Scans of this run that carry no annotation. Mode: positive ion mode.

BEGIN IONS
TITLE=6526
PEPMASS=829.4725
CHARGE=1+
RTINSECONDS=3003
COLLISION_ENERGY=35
453.2674 5
505.2975 11
533.2656 60
534.3452 14
537.2467 100
538.3347 24
565.3120 5
667.3163 4
687.4301 3
745.3497 6
END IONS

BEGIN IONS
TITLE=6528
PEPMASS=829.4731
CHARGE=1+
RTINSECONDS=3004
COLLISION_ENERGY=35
453.1252 5
505.3005 10
533.2986 55
534.3637 13
537.2434 100
538.2982 19
565.2664 4
583.3223 5
667.5018 3
745.3635 5
END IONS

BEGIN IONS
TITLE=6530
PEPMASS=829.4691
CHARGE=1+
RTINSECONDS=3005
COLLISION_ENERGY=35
453.1450 5
505.2953 10
533.3063 67
534.2689 13
537.2212 100
538.2589 25
565.3031 3
583.3728 7
667.4564 4
745.3738 7
797.7111 4
END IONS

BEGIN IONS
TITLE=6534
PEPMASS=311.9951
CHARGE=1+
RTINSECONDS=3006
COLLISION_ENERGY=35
177.1021 12
203.9999 32
244.0070 11
245.0434 13
246.0351 82
247.0155 39
248.0054 38
267.9788 14
268.9434 22
270.0356 60
282.0201 39
283.0559 37
284.0026 100
285.0719 12
END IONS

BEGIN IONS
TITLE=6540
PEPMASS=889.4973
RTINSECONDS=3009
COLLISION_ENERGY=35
505.2143 13
506.2135 4
537.2946 34
538.3390 9
565.2437 100
566.2453 28
593.3282 10
594.2799 3
829.4442 18
830.5153 10
840.3820 4
869.5808 6
871.3533 3
872.2280 4
END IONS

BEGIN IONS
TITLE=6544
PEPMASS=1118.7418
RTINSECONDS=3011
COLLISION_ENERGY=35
609.1476 26
1070.4824 35
1071.3040 40
1079.8033 28
1081.0677 100
1082.1786 95
1084.6277 37
1091.5751 48
1092.7324 40
1096.9274 26
1098.5260 86
1099.5365 63
1100.8704 46
1101.5641 26
END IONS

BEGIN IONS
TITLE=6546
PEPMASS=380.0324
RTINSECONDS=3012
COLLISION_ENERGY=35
310.0053 89
311.0771 48
312.0107 100
313.0483 9
END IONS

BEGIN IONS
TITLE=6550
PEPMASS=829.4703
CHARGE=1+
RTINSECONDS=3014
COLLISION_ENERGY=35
347.3593 4
505.2627 100
506.2818 22
533.3051 6
537.2506 9
565.2695 40
566.3916 10
667.5253 3
799.3715 5
END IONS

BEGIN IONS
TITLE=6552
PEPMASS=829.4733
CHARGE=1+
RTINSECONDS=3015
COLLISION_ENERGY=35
505.2863 100
506.2513 23
533.4196 3
537.1953 5
565.2680 39
566.3715 11
583.3550 4
END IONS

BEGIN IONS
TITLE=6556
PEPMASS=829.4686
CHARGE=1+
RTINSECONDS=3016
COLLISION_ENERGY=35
347.2765 4
505.1861 100
506.2098 26
533.2448 4
535.3367 3
537.2651 5
565.2623 41
566.2838 11
583.3311 6
799.3717 4
END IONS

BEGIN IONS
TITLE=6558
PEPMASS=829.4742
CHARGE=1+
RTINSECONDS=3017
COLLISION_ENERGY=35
347.2190 3
505.2296 100
506.2184 19
533.3687 3
537.1819 4
565.2635 45
566.3972 10
583.5425 4
667.3286 3
799.4923 3
END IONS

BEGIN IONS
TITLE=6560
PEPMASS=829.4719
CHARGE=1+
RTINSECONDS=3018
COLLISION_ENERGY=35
505.2686 100
506.3209 17
565.2283 38
566.2675 10
583.3755 4
799.5142 3
END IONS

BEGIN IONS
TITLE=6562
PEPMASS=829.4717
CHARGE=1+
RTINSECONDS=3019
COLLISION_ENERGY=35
505.2408 100
506.3795 18
533.2653 3
537.2931 4
565.2644 38
566.2867 9
799.4324 4
END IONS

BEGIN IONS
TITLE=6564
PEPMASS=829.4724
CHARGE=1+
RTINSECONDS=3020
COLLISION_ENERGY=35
505.2396 100
506.3588 20
533.3187 3
537.3998 5
565.2397 39
566.3735 11
799.4965 3
END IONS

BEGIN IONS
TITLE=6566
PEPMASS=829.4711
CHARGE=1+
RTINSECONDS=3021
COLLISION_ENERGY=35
347.2901 3
505.2426 100
506.2706 23
537.2755 6
565.2213 38
566.3008 10
END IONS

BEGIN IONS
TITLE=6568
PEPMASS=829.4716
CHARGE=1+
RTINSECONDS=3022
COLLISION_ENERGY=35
505.2803 100
506.3428 22
533.2141 5
537.2919 5
565.2977 45
566.3242 11
583.3113 5
667.4604 3
END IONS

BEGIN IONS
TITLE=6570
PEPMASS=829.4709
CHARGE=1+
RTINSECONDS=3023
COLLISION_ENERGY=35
505.2701 100
506.2636 18
533.2854 6
537.2428 8
565.2729 41
566.4161 10
583.3399 4
END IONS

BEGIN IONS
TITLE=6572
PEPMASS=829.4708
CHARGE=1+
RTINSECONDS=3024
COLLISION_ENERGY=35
347.2861 3
505.1989 100
506.2989 18
533.2334 7
537.3835 8
565.2897 41
566.4046 12
583.3671 5
799.3468 4
END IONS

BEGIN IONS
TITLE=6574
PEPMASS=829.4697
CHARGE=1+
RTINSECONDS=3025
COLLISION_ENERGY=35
505.2677 100
506.3619 21
533.2701 6
537.1449 9
565.2657 46
566.3118 8
799.4637 4
END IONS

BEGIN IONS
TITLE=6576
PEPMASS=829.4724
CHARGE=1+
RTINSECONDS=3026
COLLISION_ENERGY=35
505.2374 100
506.2581 19
533.3092 10
535.3309 4
537.2335 12
565.2881 41
566.3648 12
799.5385 3
END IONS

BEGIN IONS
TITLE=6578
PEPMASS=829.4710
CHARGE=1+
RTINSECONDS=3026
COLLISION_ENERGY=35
347.2452 3
505.2339 100
506.2233 18
533.2489 11
537.2875 15
538.4323 4
565.2983 42
566.3278 10
583.3835 7
799.5466 4
END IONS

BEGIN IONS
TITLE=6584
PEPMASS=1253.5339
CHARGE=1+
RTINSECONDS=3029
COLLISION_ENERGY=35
448.3022 3
609.2299 100
871.9315 3
873.9285 9
875.0295 4
875.9248 8
996.6525 5
1234.7841 9
1235.8776 6
END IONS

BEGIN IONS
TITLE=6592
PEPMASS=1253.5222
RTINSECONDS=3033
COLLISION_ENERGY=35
609.1845 100
830.1156 3
871.8724 4
873.9075 12
874.9318 7
875.8871 14
876.8745 4
996.6726 4
1234.4854 6
1235.1294 6
END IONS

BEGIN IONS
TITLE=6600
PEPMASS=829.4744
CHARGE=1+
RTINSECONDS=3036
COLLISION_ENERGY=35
505.2665 5
533.2502 65
534.3010 15
537.2700 100
538.3041 23
667.4133 4
END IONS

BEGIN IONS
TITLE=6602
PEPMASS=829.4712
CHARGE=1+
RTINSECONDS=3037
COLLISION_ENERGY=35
505.3413 3
533.2815 76
534.3605 18
537.2764 100
538.3083 24
583.2781 7
584.3341 3
667.3657 4
799.4631 3
END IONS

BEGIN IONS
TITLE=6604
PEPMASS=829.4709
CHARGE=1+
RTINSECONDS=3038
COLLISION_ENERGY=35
533.2460 70
534.2717 18
537.2501 100
538.2848 25
583.3281 5
667.4042 5
END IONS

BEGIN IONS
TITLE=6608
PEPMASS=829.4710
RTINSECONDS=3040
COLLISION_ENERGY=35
507.3771 3
533.2733 64
534.3740 18
537.2402 100
538.2542 25
583.3387 4
667.4047 4
799.4902 4
END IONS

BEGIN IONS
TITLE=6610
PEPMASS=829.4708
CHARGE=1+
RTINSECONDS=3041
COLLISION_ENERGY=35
533.2972 74
534.2645 16
537.2666 100
538.2966 19
667.3175 4
END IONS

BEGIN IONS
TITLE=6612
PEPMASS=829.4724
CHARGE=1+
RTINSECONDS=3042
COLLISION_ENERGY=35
533.2581 73
534.2708 17
537.2799 100
538.2373 23
667.5011 5
END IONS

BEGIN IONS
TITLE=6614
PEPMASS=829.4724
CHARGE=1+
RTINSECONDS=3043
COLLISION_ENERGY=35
319.2017 3
533.2567 65
534.2803 16
537.2937 100
538.2594 27
667.4366 3
END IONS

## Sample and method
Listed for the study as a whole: Arabidopsis thaliana, blank sample
Mass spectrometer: LTQ-FT (Thermo Fisher Scientific)
Run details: organism: Arabidopsis thaliana; tissue: leaf; genotype: wild-type; ecotype: Col-0
Project: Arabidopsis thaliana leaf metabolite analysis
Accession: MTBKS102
